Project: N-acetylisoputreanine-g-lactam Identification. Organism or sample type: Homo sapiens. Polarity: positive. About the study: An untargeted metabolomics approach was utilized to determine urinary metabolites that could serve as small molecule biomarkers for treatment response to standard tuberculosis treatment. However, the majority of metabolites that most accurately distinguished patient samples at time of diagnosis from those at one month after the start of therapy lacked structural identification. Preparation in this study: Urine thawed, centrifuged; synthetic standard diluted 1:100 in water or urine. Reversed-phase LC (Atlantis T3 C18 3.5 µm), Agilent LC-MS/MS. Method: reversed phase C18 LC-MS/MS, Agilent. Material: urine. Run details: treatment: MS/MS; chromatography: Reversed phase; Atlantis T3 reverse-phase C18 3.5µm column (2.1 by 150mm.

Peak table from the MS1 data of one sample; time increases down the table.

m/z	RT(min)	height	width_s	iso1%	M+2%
201.160	21.09	2.2e4	10	-	-
316.262	21.10	2.2e4	9	-	-
218.153	21.10	1.5e4	6	-	-
165.058	21.11	2.9e4	9	-	-
106.051	21.11	2.4e4	9	13	-
159.075	21.11	1.1e4	4	-	-
183.072	21.12	4.3e4	11	-	-
229.157	21.12	2.5e4	9	-	-
199.144	21.12	2.3e4	8	-	-
312.159	21.12	1.5e4	10	-	-
276.059	21.13	5.4e4	11	-	-
306.107	21.13	2.0e4	9	-	-
816.874	21.14	1.4e4	16	88	-
210.082	21.14	1.3e4	5	-	-
287.187	21.14	1.0e4	5	-	-
250.044	21.14	9.6e3	13	-	-
248.116	21.15	1.2e4	11	-	-
141.091	21.16	1.7e4	7	16	-
281.117	21.16	1.2e4	11	-	-
341.173	21.18	2.7e4	9	-	-
193.100	21.18	2.4e4	6	-	-
177.111	21.18	1.8e4	11	-	-
95.085	21.18	1.0e4	9	-	-
170.083	21.20	3.0e4	9	-	-
153.060	21.21	1.8e4	7	-	-
151.078	21.21	1.8e4	9	-	-
164.026	21.21	1.8e4	7	-	-
177.058	21.21	1.3e4	8	-	-
95.050	21.21	1.1e4	9	-	-
196.082	21.21	1.1e4	5	-	-
197.130	21.22	4.0e4	9	-	-
223.120	21.22	1.1e4	11	-	-
164.067	21.22	1.0e4	7	-	-
241.123	21.23	2.0e4	10	17	-
253.194	21.25	4.8e4	9	-	-
586.298	21.25	3.4e4	10	34	11
300.205	21.25	2.3e4	8	-	-
154.087	21.25	1.2e4	9	-	-
283.175	21.26	2.8e4	7	-	-
285.142	21.26	1.1e4	13	34	-
376.138	21.27	1.1e4	7	-	-
301.147	21.28	1.6e4	9	-	-
289.055	21.30	1.2e4	12	-	-
130.056	21.31	1.1e4	8	-	-
386.117	21.31	9.7e3	7	-	-
236.099	21.32	7.0e4	9	-	-
441.156	21.32	6.3e4	10	23	9
214.051	21.32	2.1e4	9	-	-
248.102	21.32	1.5e4	7	-	-
251.107	21.32	1.4e4	7	25	-
194.079	21.32	1.4e4	9	-	-
233.152	21.33	4.1e4	9	-	-
62.049	21.33	1.0e4	19	-	-
327.055	21.36	4.5e4	9	-	-
198.082	21.36	1.6e4	9	-	-
164.032	21.36	1.5e4	6	-	-
234.136	21.36	1.2e4	7	-	-
403.138	21.38	1.3e4	9	-	-
209.089	21.38	1.2e4	5	-	-
343.164	21.38	9.6e3	11	-	-
217.102	21.40	3.5e4	7	-	-
260.189	21.41	5.7e4	9	-	-
420.161	21.41	1.8e4	8	34	-
453.169	21.41	1.6e4	11	28	-
227.099	21.41	1.6e4	7	-	-
261.187	21.41	1.0e4	5	-	-
204.074	21.44	1.0e4	15	-	-
270.184	21.45	3.7e4	10	21	4
360.204	21.45	2.0e4	8	-	-
250.077	21.46	7.2e4	16	-	-
232.068	21.46	2.9e4	12	-	-
201.158	21.46	1.4e4	9	-	-
185.119	21.46	1.1e4	3	-	-
258.169	21.47	9.6e3	7	-	-
129.059	21.49	1.2e4	13	-	-
195.115	21.52	1.1e4	5	-	-
83.023	21.52	1.0e4	56	-	-
316.216	21.53	5.5e4	9	19	-
185.127	21.53	1.0e4	6	-	-
184.063	21.54	5.5e4	11	-	-
206.050	21.54	1.2e4	9	-	-
138.060	21.54	9.8e3	8	-	-
166.053	21.55	5.4e4	7	-	-
301.143	21.55	4.2e4	10	-	-
304.215	21.56	5.3e4	11	19	-
313.139	21.56	2.9e4	5	-	-
205.103	21.57	1.1e4	9	-	-
429.147	21.61	1.7e4	6	-	-
236.098	21.62	3.8e4	9	-	-
445.154	21.62	1.4e4	8	35	-
114.068	21.63	5.8e4	23	-	-
217.117	21.63	1.4e4	9	-	-
369.093	21.64	6.8e4	7	20	-
386.145	21.64	5.7e4	6	-	-
62.060	21.64	4.5e4	16	-	-
132.103	21.64	3.2e4	50	-	-
90.092	21.64	1.8e4	36	-	-
193.079	21.64	1.7e4	6	-	-
387.153	21.64	1.3e4	5	38	-
164.042	21.64	1.1e4	6	-	-
